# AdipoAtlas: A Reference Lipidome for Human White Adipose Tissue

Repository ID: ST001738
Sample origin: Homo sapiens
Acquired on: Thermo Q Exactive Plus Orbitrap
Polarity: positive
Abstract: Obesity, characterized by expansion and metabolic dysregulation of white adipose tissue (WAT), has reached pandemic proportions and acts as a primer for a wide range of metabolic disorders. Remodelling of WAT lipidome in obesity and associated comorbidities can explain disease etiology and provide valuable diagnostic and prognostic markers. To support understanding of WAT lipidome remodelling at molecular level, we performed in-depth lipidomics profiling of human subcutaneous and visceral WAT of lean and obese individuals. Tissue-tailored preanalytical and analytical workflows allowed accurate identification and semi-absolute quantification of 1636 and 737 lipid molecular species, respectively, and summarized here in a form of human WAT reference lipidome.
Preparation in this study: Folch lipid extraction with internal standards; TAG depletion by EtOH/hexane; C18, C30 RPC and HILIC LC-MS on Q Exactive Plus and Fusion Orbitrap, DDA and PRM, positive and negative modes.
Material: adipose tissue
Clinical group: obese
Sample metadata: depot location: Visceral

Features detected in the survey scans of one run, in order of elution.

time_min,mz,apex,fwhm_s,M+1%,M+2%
41.50,105.954,2.5e6,10,-,-
41.51,149.023,3.2e6,5,-,-
41.52,102.128,1.1e8,2,-,-
41.52,159.011,2.7e6,5,-,-
41.54,158.027,2.8e7,5,-,-
41.54,214.095,2.7e6,16,-,-
41.56,214.084,2.1e6,8,-,-
41.57,100.076,4.7e6,6,-,-
41.58,149.023,3.2e6,4,-,-
41.59,105.954,2.3e6,12,-,-
41.60,158.027,2.8e7,2,-,-
41.60,146.980,9.1e6,7,5,-
41.60,103.956,5.0e6,5,-,-
41.61,141.000,8.5e6,4,-,-
41.61,145.017,2.5e6,25,-,-
41.63,149.023,3.5e6,9,-,-
41.63,214.084,2.7e6,14,-,-
41.70,158.027,3.0e7,6,-,-
41.70,215.089,3.0e6,328,-,-
41.70,144.982,2.1e7,3,-,-
41.72,100.076,4.9e6,5,-,-
41.73,159.011,2.5e6,6,-,-
41.74,214.095,2.6e6,6,-,-
41.75,177.055,2.4e6,14,-,-
41.76,159.030,2.1e6,13,-,-
41.77,105.954,2.3e6,5,-,-
41.78,149.023,3.2e6,4,-,-
41.82,146.980,9.8e6,14,-,-
41.82,226.951,4.2e6,16,-,-
41.82,144.982,2.1e7,10,-,-
41.82,103.956,5.3e6,15,-,-
41.82,214.084,2.9e6,14,-,-
41.83,105.954,2.4e6,4,-,-
41.85,149.023,3.2e6,3,-,-
41.86,226.951,4.3e6,3,-,-
41.88,158.027,3.0e7,6,-,-
41.88,141.000,9.4e6,17,-,-
41.89,214.084,2.7e6,5,-,-
41.89,103.956,5.5e6,6,-,-
41.89,149.023,3.3e6,3,-,-
